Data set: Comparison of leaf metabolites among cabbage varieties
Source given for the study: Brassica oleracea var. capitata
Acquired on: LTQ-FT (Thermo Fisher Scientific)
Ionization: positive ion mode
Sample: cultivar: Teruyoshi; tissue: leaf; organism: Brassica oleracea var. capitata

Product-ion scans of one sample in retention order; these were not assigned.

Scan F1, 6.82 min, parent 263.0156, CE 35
134.1040: 71; 148.1919: 68; 185.0152: 48; 199.1048: 68; 202.9814: 51; 217.1211: 309; 227.0770: 260; 228.0516: 191; 245.0238: 999

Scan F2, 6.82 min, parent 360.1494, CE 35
119.0668: 97; 136.1273: 287; 180.0658: 69; 198.1363: 89; 288.9050: 131; 306.7634: 50; 324.2148: 210; 325.0136: 999; 342.2998: 150; 342.9405: 353

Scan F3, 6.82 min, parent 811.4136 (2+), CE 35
666.1395: 115; 680.2034: 424; 680.8995: 97; 722.7495: 90; 723.3897: 41; 736.7191: 999; 737.5223: 164; 788.2422: 169; 789.1581: 48; 794.0833: 45; 1066.5195: 61; 1164.5454: 91; 1165.5397: 131; 1166.5649: 48; 1222.7227: 52

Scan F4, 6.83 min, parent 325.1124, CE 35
268.1441: 999; 269.1685: 317; 288.8042: 89; 306.9400: 78

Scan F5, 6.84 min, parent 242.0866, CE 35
152.1446: 42; 156.1768: 46; 180.1194: 88; 188.9079: 128; 198.0866: 244; 206.9342: 120; 224.0476: 999; 224.9316: 418

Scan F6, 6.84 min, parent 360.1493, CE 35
119.0673: 194; 136.0679: 485; 145.1763: 44; 180.0940: 50; 198.2308: 73; 227.1609: 80; 288.9376: 85; 307.0334: 45; 324.2982: 223; 325.0307: 999; 341.9894: 133; 342.7690: 423

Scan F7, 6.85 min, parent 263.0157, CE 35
134.1662: 42; 147.1130: 44; 148.0238: 114; 199.1616: 41; 217.0812: 287; 227.0588: 222; 228.0987: 137; 245.1451: 999

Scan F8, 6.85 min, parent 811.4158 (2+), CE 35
666.0945: 122; 680.0668: 514; 680.9682: 86; 722.6493: 119; 736.6692: 999; 737.5839: 125; 788.1815: 184; 793.6158: 88; 801.7433: 54; 994.4424: 47; 1065.4938: 80; 1066.4790: 42; 1164.5356: 194; 1165.5433: 103; 1221.6057: 61; 1222.5886: 42

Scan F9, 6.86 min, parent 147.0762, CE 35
130.0862: 999

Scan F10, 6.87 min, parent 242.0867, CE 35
180.1440: 62; 189.0885: 125; 198.1949: 157; 206.9672: 146; 224.0109: 999; 224.9700: 465

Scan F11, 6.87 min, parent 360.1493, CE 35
119.1376: 406; 136.1386: 827; 198.1567: 288; 226.1958: 175; 244.2884: 95; 258.7239: 48; 270.1453: 143; 288.9658: 119; 294.2470: 49; 295.7724: 75; 300.7864: 43; 307.2494: 75; 316.2175: 56; 324.3190: 328; 325.0133: 999; 342.2234: 314; 343.0139: 391; 350.9273: 65

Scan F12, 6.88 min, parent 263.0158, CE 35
130.1583: 84; 146.1105: 45; 199.0562: 166; 217.1487: 219; 227.1040: 232; 228.0748: 182; 245.0591: 999; 246.0549: 108

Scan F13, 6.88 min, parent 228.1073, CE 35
80.9941: 132; 82.0014: 81; 107.1286: 119; 110.1015: 91; 111.1312: 111; 121.0307: 90; 128.1110: 489; 139.1495: 168; 144.1607: 415; 149.0798: 61; 156.1309: 182; 158.1588: 314; 164.0350: 169; 168.0273: 150; 170.1912: 61; 172.1090: 324; 174.0697: 91; 182.1086: 373; 184.0846: 99; 191.9703: 226; 192.9952: 999; 200.0978: 283; 210.1473: 917; 211.0878: 615; 217.7599: 55; 219.0070: 128; 219.8664: 83

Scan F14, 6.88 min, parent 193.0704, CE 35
94.8837: 53; 116.9622: 45; 121.1148: 44; 133.0591: 95; 137.0767: 138; 147.0978: 588; 157.1651: 91; 165.1415: 284; 170.1528: 999; 174.9798: 698; 176.2240: 64

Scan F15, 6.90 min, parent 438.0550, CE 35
196.1690: 779; 253.1226: 80; 351.3179: 325; 357.9912: 999; 420.5061: 127

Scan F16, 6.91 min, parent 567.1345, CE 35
325.1144: 58; 357.9709: 183; 404.8759: 40; 486.9090: 999

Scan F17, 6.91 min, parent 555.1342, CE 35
195.9655: 147; 330.3014: 43; 357.9323: 999; 437.6733: 214; 473.0034: 109; 474.0553: 157; 474.8806: 362; 537.3369: 61

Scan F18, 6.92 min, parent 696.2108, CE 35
404.9482: 85; 437.8372: 180; 486.8710: 999; 564.4707: 41; 566.9748: 838; 679.3727: 66

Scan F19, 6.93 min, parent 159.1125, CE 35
113.0533: 120; 117.0350: 74; 127.0443: 116; 141.0649: 999

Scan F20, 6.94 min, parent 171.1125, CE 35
89.1138: 343; 139.0497: 999; 143.0392: 41; 153.1259: 168

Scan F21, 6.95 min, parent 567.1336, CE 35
292.2982: 84; 324.3070: 201; 325.3817: 164; 358.1584: 496; 372.2061: 143; 396.4778: 128; 435.1144: 77; 446.2601: 227; 468.8783: 84; 487.2047: 999; 489.0848: 94; 545.4731: 920; 548.2238: 100; 549.5755: 139

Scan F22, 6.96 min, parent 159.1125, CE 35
127.0611: 90; 131.1015: 100; 141.0550: 999; 142.0718: 76

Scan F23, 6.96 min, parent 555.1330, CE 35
196.2190: 275; 275.7542: 82; 291.1814: 103; 307.6989: 105; 357.9026: 999; 363.3309: 207; 365.2617: 74; 369.8456: 55; 392.9451: 243; 413.2197: 135; 426.4144: 104; 437.9756: 312; 439.0800: 79; 472.4747: 155; 480.1430: 67; 538.3317: 154

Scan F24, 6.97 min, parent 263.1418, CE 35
118.1282: 999; 146.0945: 687

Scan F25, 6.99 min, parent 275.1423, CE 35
130.1204: 999

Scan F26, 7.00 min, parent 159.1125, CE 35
115.1412: 55; 127.1017: 47; 131.1326: 133; 141.0702: 999; 142.1078: 118

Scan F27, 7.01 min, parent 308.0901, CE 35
162.1562: 294; 179.1423: 999; 233.1409: 176; 290.1820: 53

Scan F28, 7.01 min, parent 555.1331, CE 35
195.9104: 231; 231.2906: 59; 275.9976: 95; 357.7450: 999; 407.2097: 67; 413.3510: 54; 434.9537: 130; 437.7017: 831; 438.4038: 108; 474.2743: 716; 475.3973: 147; 519.0969: 233; 533.2324: 602; 535.8265: 101; 536.4404: 116; 537.3120: 181; 538.2413: 60

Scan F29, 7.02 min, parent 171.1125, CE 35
125.1217: 73; 139.1271: 999; 141.0668: 44; 143.1577: 67; 153.0589: 413; 154.1883: 65

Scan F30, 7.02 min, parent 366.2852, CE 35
249.0901: 999

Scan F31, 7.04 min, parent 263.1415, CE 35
118.1105: 999; 146.0856: 708; 245.0818: 86

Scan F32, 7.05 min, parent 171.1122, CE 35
125.1338: 136; 139.0255: 999; 141.1263: 46; 143.1618: 64; 153.1154: 464; 154.1779: 97

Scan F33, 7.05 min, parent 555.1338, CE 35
195.9123: 668; 275.8703: 44; 283.1646: 304; 308.2004: 199; 347.3772: 240; 358.0369: 999; 365.0268: 153; 379.1790: 306; 409.0566: 365; 434.4370: 112; 437.7839: 234; 456.9933: 54; 474.7067: 204; 490.9594: 68; 535.9603: 946; 537.3336: 110; 538.2043: 791

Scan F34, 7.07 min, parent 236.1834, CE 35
87.9307: 52; 91.0910: 55; 111.0483: 41; 130.1206: 96; 150.9792: 263; 166.2009: 999; 172.1537: 82; 175.9972: 193; 177.2054: 70; 178.0332: 135; 179.0741: 184; 190.9368: 174; 201.2534: 55; 208.1086: 58; 218.1207: 653; 227.8851: 47

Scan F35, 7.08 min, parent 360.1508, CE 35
118.0858: 105; 127.1286: 67; 196.0124: 44; 198.1723: 64; 212.9570: 99; 244.1222: 80; 270.1530: 106; 289.1812: 139; 301.0118: 44; 324.1025: 175; 324.8958: 999; 342.1068: 500; 342.8479: 505

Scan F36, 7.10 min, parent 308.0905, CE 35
162.1514: 275; 179.1053: 999; 233.1710: 171; 244.0903: 90; 280.0884: 75; 290.1263: 66

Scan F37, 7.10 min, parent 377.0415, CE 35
307.9615: 302; 308.9753: 999

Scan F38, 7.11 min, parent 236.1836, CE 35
129.9819: 47; 166.2138: 999; 178.9526: 56; 180.0947: 250; 190.1124: 218; 209.2351: 82; 218.2073: 434; 219.0125: 46

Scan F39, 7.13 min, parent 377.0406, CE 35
307.9623: 312; 308.9980: 999

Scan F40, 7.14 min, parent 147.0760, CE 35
130.0720: 999
